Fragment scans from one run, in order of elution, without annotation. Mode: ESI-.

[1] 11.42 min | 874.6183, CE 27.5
strong (>30%): 91.9746 89.0252
medium (5-30%): 787.6674 655.6007 391.7368 351.0999 279.2337 183.1742 163.1044 143.9461

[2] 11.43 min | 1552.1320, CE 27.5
strong (>30%): 303.2332 283.2646
medium (5-30%): 1151.6562 1132.7194 986.6395 766.5399 541.9999 515.4022 480.3087 196.0399
weak (<5%): 260.2061 244.5753 232.1871 124.4916

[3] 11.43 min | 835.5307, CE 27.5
strong (>30%): 304.2364 303.2336 284.2679 283.2643 91.9741
medium (5-30%): 537.5654 480.3042 358.7842 328.2331 259.2438 227.7981 62.9433

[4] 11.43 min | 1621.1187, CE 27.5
strong (>30%): 766.5452 303.2325 283.2652
medium (5-30%): 767.5355 480.3149 437.8557 420.5883 359.3534 304.2392 284.2687 280.2372 213.4165 199.7804 150.0382 144.6227

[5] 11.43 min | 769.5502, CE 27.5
strong (>30%): 305.2394 304.2372 284.2676 91.9747
medium (5-30%): 357.4132 303.2342 208.7735 82.9209 74.8733 53.8945

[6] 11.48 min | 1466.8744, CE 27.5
strong (>30%): 1466.8746 306.0833
medium (5-30%): 1184.3805 1159.7821 737.6422 514.3685 370.3786 158.0471 101.0251

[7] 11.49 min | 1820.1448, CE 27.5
strong (>30%): 890.3071 769.1938 540.4791 530.9164 493.6349 438.2306 137.6510

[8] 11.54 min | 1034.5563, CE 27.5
strong (>30%): 112.9871
medium (5-30%): 180.9744 91.9761
weak (<5%): 906.1226 855.4976 675.3325 579.9169 421.0215 334.8111 157.8590

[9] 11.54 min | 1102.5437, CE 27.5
strong (>30%): 112.9872 91.9748
medium (5-30%): 728.6469 458.0385 377.8154 359.7290 334.1730 248.9616 180.9741

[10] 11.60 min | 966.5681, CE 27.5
strong (>30%): 112.9872
medium (5-30%): 91.9776 91.9714
weak (<5%): 538.5823 524.5242 303.8249 163.8266 78.8816

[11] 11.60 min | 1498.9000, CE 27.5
strong (>30%): 1498.8942 306.0839
medium (5-30%): 1191.8170 636.4257 398.9218 286.8982 273.8859 235.9211 198.9895

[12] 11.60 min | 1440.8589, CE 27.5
strong (>30%): 1440.8578 306.0827
medium (5-30%): 1133.7721 943.6631 371.1511 298.2125 240.1421 200.8389 158.0471

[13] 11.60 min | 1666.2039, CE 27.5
strong (>30%): 329.2478 283.2648 279.2330
medium (5-30%): 1655.4816 987.1386 821.5905 820.5911 771.7122 770.5731 508.3434 500.1756 384.0585 330.2529 299.3500 285.2613 284.2701 280.2371 240.2197

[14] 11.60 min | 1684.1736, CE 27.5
strong (>30%): 1146.7927 965.8471 770.5744 711.2038 455.9182 410.1974 402.3854 276.5432 159.1308 157.4208 147.4197

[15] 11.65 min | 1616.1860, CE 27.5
strong (>30%): 771.5759 283.2652 279.2330
medium (5-30%): 1427.3392 1417.4758 932.0292 868.3902 770.5708 351.8261 339.3302 305.2494 304.6512 281.4688 281.2484 164.8462 158.6763

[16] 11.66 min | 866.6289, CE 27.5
strong (>30%): 331.2644
medium (5-30%): 806.6104 492.3481 91.9789 91.9725
weak (<5%): 349.1555 287.2747 283.2957 137.1713 70.0287

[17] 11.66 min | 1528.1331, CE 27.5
strong (>30%): 283.2657 279.2325
medium (5-30%): 529.7713 340.8409 314.8153 280.2380 269.5525 258.1581 218.1620 212.3908 206.6534 194.0904 181.0745 154.6507 117.7631

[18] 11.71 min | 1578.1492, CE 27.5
strong (>30%): 283.2647 279.2336
medium (5-30%): 1548.5645 1201.6050 640.3456 501.9040 348.3043 284.2659 281.2465 280.2364 249.5283 225.8172 218.5329 177.5037 152.6376 146.5858 133.4200 112.2223

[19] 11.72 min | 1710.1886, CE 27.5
strong (>30%): 684.0500 363.0514 305.2494 260.2495 244.4429 224.2399 169.7779 165.1322

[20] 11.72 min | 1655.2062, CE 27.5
strong (>30%): 1100.9531 526.8281 422.2267 329.2502 283.2643 281.2496 185.6895 178.2764 175.8635

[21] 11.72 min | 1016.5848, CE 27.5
strong (>30%): 112.9872 91.9746
medium (5-30%): 956.6292 556.5855 481.8912 104.9285 91.9802

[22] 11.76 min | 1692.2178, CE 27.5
strong (>30%): 329.2489 305.2487 283.2644
medium (5-30%): 821.5903 820.5860 797.5947 796.5882 508.3405 333.2806 330.2525 306.2516 285.2591 284.2680 224.0706
weak (<5%): 618.0212 509.3398 503.5884 429.5544

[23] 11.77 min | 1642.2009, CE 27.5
strong (>30%): 796.5869 770.5679 305.2490 283.2642 279.2333
medium (5-30%): 1122.7181 985.3760 909.2582 551.7467 530.6841 417.9666 258.1018 223.4783 199.6896 174.7290 166.6254 127.2426
weak (<5%): 114.8854

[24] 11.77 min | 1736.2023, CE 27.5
strong (>30%): 796.5835 305.2490 283.2643
medium (5-30%): 1025.8662 416.9782 387.5117 202.7533 180.3802 131.7153

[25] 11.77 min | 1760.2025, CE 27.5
strong (>30%): 329.2506 306.3423 305.2503 271.4435 214.0801 205.1005 185.7549 166.7585 155.2248 152.8436

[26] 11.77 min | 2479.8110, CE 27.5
strong (>30%): 796.5917 305.2487
medium (5-30%): 1960.4650 1753.5404 980.7288 620.7524 508.3445 353.6346 341.4681 306.2523 283.2642
weak (<5%): 209.4197 198.5650

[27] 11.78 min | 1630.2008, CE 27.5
strong (>30%): 305.2482 283.2658 281.2494 267.2335
medium (5-30%): 1409.5026 796.5926 758.5793 374.2352 372.6117 295.2612 269.2484 218.6955 199.0853 193.0145 181.3079

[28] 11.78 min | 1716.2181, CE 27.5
strong (>30%): 1326.1001 820.5890 329.2483 285.2590 283.2639
medium (5-30%): 821.5841 740.0730 605.1227 393.3097 368.1299 366.8852 345.8272 318.8543 205.1006 166.0837 139.2598 133.5486 133.5390

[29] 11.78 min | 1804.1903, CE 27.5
strong (>30%): 238.0208 213.9907 190.3021 184.1414 157.7289 145.1194 129.9597

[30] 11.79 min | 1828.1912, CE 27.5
strong (>30%): 1395.0804 950.6653 809.1772 223.3032 194.7686 182.9273 170.9244 152.4063 144.9025 136.7516

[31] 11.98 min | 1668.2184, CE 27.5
strong (>30%): 305.2489 283.2651
medium (5-30%): 1592.3812 1389.6603 866.1816 797.5894 796.5928 508.3429 306.2525
weak (<5%): 609.0128 296.8365 291.0184 264.4166 256.3732 180.7021 168.0438 139.3565 137.2599

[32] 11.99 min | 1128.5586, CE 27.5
strong (>30%): 112.9871
medium (5-30%): 640.2164 180.9745 91.9726

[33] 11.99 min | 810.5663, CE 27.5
strong (>30%): 303.2335
medium (5-30%): 764.6813 400.9904 394.3761 279.2344 259.2431 227.7928 218.2373 91.9750 82.9129

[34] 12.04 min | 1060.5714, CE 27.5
strong (>30%): 112.9871
medium (5-30%): 180.9738 91.9737
weak (<5%): 943.2537 583.1509 504.2353 344.1841 295.7917 172.9960

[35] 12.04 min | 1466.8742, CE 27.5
strong (>30%): 1466.8834 306.0840
medium (5-30%): 1398.8451 529.6366 331.1124 109.0914 101.0254

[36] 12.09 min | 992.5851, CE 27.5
strong (>30%): 112.9872
medium (5-30%): 91.9746
weak (<5%): 255.1754 218.4350 204.5870 198.7526 163.7045 99.8092

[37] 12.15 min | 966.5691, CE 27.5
strong (>30%): 112.9870 91.9737
medium (5-30%): 930.7426 595.0338 487.7162 462.3723 167.1264 135.8613 119.9346 93.9504

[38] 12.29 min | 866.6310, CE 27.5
strong (>30%): 303.2333 91.9739
medium (5-30%): 806.6047 520.3787 357.2792 336.3283 268.9780 259.2432 202.9952

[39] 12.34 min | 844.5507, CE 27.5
strong (>30%): 297.2800 279.2332
medium (5-30%): 784.5874
weak (<5%): 522.3565 293.2491 224.0696 168.0442

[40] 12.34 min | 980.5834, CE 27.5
strong (>30%): 112.9871
medium (5-30%): 758.4415 602.7604 391.9023 226.2675 91.9769 91.9716 90.0045

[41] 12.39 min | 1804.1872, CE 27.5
strong (>30%): 1216.2854 852.3323 842.4719 729.5588 590.1465 414.5608 324.1552 299.1603 139.3903

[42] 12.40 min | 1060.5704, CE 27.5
strong (>30%): 112.9872
medium (5-30%): 989.2198 651.1342 620.7016 417.1966 155.1624 121.1270 91.9789 91.9727

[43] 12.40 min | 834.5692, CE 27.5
strong (>30%): 329.2490 285.2630 284.2681 283.2639 282.2524 281.2498 279.2325 91.9733
medium (5-30%): 394.3842 297.2816 199.1015

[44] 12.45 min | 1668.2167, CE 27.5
strong (>30%): 305.2489 283.2644
medium (5-30%): 797.5911 796.5881 508.3392 306.2520 284.2679
weak (<5%): 509.3439 305.2120 168.0440

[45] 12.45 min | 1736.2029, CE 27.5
strong (>30%): 305.2500 283.2646
medium (5-30%): 1494.5731 796.5916 364.6170 351.2620 326.5315 301.3974 266.7718 234.0512 191.1647 149.1419 126.2610 122.2269

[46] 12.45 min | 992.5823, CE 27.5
strong (>30%): 112.9872
medium (5-30%): 91.9789 91.9723
weak (<5%): 955.8143 803.0565 207.9983 137.1478 124.0789

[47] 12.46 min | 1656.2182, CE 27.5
strong (>30%): 784.5855 305.2481 297.2805 279.2329
medium (5-30%): 1202.6118 808.6459 605.2821 298.5411 283.2644 280.2370 258.9379 185.1091 171.6095 161.3409 126.6123 123.2818 116.2489

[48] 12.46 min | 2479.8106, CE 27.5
strong (>30%): 796.5878 305.2491 283.2652
medium (5-30%): 627.5862 508.3392 355.0486
weak (<5%): 215.5227 205.2090 184.7356

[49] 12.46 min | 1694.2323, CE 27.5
strong (>30%): 822.5956 331.2645 305.2484 283.2643
medium (5-30%): 761.8853 710.2757 589.0303 508.3322 482.0042 257.2628 220.7791 220.3740 170.9029 136.3038

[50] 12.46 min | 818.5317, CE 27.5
strong (>30%): 303.2332 91.9778
medium (5-30%): 464.3170 356.8402 334.3856 281.2483 259.2426 91.9715

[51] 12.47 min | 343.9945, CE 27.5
strong (>30%): 343.9948 300.0060 256.0153 91.9737
medium (5-30%): 316.8732 271.9785 80.9737

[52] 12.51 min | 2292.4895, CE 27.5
strong (>30%): 1480.8823 306.0834
medium (5-30%): 1900.2377 1850.1283 1173.8037 829.6108 592.3396 341.9282 226.9796

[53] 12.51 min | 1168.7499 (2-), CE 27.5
strong (>30%): 1481.9153 1480.8976 770.8401 559.1685 413.0852 371.7754 306.0854 305.2492 293.1272 283.2642
medium (5-30%): 251.9039 203.2118 196.8115

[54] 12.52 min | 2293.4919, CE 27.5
strong (>30%): 1481.8857 1480.8884 306.0834
medium (5-30%): 2176.3213 1930.5583 1618.8193 1365.5188 1173.7921 970.7371 164.5512
weak (<5%): 931.2964 808.6691 530.8931 426.1003 402.4301 262.0944 218.0676 158.0463

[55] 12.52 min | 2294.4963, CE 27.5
strong (>30%): 1481.8970 1480.8917 306.0835
medium (5-30%): 1582.5187 1482.9033 1174.8091 1173.8033 971.7246 901.6234 646.6188 632.5941 600.9073 377.1197 307.0879 164.6623 158.0470
weak (<5%): 260.0077 218.0680

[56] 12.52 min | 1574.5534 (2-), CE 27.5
strong (>30%): 1481.8889 1480.8910 796.5883 306.0829 305.2487 283.2647
medium (5-30%): 1771.6691 1483.9187 1482.8904 1174.7997 1173.7896 798.5809 797.5886 508.3390 307.0873 306.2528
weak (<5%): 284.9521

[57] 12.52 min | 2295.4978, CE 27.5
strong (>30%): 1482.8983 1481.8895 1480.9111 306.0832
medium (5-30%): 1483.8949 1174.7977 833.8496 479.2814 452.9035 444.0327 415.9593 389.3293 374.4764 360.1765 307.0852 261.0125 161.1109 158.0472

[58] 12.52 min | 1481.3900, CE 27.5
strong (>30%): 306.0833
medium (5-30%): 1174.8062 1173.7996 970.7177 646.6165 307.0870 262.0935 218.0678 202.0729 161.0470 158.0470 154.0521 143.0361 116.0368 113.0259
weak (<5%): 808.6725 186.0420 179.0569

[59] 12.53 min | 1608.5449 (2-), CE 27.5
strong (>30%): 1481.8810 1480.8911 306.0835
medium (5-30%): 3003.2637 1782.3055 1683.4957 1553.2657 1482.8967 1173.8055 1050.1821 584.8395 394.6719 375.8387 345.8370 305.2467 253.4741

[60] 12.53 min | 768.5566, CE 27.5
strong (>30%): 305.2487 283.2641 91.9733
medium (5-30%): 739.4146 720.2762 711.9371 506.5424 139.9387 91.9797

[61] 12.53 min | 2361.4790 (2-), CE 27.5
strong (>30%): 1481.8871 1480.9042
medium (5-30%): 1350.7848 1231.1991 1173.8168 1160.9969 1058.2766 799.5435 615.2275 566.9382 328.0692

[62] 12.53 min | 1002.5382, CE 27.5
strong (>30%): 146.9397 91.9771
medium (5-30%): 861.2557 813.4442 515.0584 506.7028 438.6633 190.9294 102.9501 91.9708 87.8911

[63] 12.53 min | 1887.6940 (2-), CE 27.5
strong (>30%): 1481.8844 1480.8917 306.0827
medium (5-30%): 2649.8088 1482.9009 1314.0353 1062.9240 875.5976 664.4503 623.8893 506.5802 506.5174

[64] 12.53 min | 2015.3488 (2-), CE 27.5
strong (>30%): 1481.8962 1480.8920 306.0822
medium (5-30%): 1895.9236 1463.9460 1081.2075 627.6296 575.3354 330.1545

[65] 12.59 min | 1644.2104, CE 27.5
strong (>30%): 309.2803 305.2485 283.2651 281.2488
medium (5-30%): 972.3633 827.1106 770.6273 769.6255 508.3471 293.3784 255.2338 239.6654 232.9013 166.8335 138.5393 131.4139 125.0559 116.9411

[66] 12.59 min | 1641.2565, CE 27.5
strong (>30%): 769.6245
medium (5-30%): 925.7686 810.7088 748.8074 445.2901 432.2884 340.8595 311.0799 305.2491 168.0436 167.5105
weak (<5%): 188.2554 167.0586 129.4106

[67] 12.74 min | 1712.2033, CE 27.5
strong (>30%): 1538.2211 1303.1632 590.5715 299.3273 175.7066 154.7565 129.5641

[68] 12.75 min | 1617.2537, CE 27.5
strong (>30%): 769.6223
medium (5-30%): 1282.7356 786.5393 594.3998 355.4442 355.3701 191.9540 186.9344 168.0436
weak (<5%): 179.6376 126.8629 126.2244 126.1602 114.6111

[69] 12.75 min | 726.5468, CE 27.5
strong (>30%): 279.2331
medium (5-30%): 279.2625 91.9783 91.9717
weak (<5%): 464.3151 446.3004 399.3172 361.2732 244.8106 184.1683 70.0369

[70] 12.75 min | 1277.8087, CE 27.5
strong (>30%): 792.2175 584.1403 306.0844 91.9799 91.9740
medium (5-30%): 1075.4030 1057.4023 354.6720

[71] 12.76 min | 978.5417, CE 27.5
strong (>30%): 849.1489 628.4247 518.4446 506.4676 235.8061 146.9399 91.9775

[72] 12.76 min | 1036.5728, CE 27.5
strong (>30%): 112.9871 91.9733
medium (5-30%): 725.7142 452.9368 197.8782 163.0700 149.0883 131.0713

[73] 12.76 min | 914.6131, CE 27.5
strong (>30%): 127.0026 91.9752
medium (5-30%): 869.4820 598.7091 385.2388 281.2487 237.2698 197.0755

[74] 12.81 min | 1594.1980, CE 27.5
strong (>30%): 772.5920 746.5737 283.2639 281.2488 255.2328
medium (5-30%): 744.6094 736.1641 508.3413 470.0476 415.4152 400.2784 349.7426 283.2378 195.1897 172.0591 158.9983 136.3264

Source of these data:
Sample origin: Mus musculus
Instrument: Thermo Q Exactive Orbitrap
Medium: linoleic acid-enriched diet
Material: blood plasma
Treatment: vehicle
Run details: sample source: Plasma; chromatography: Reversed phase; Thermo Acclaim C30 (150 x 2.1mm,3um); diet: LA
Study: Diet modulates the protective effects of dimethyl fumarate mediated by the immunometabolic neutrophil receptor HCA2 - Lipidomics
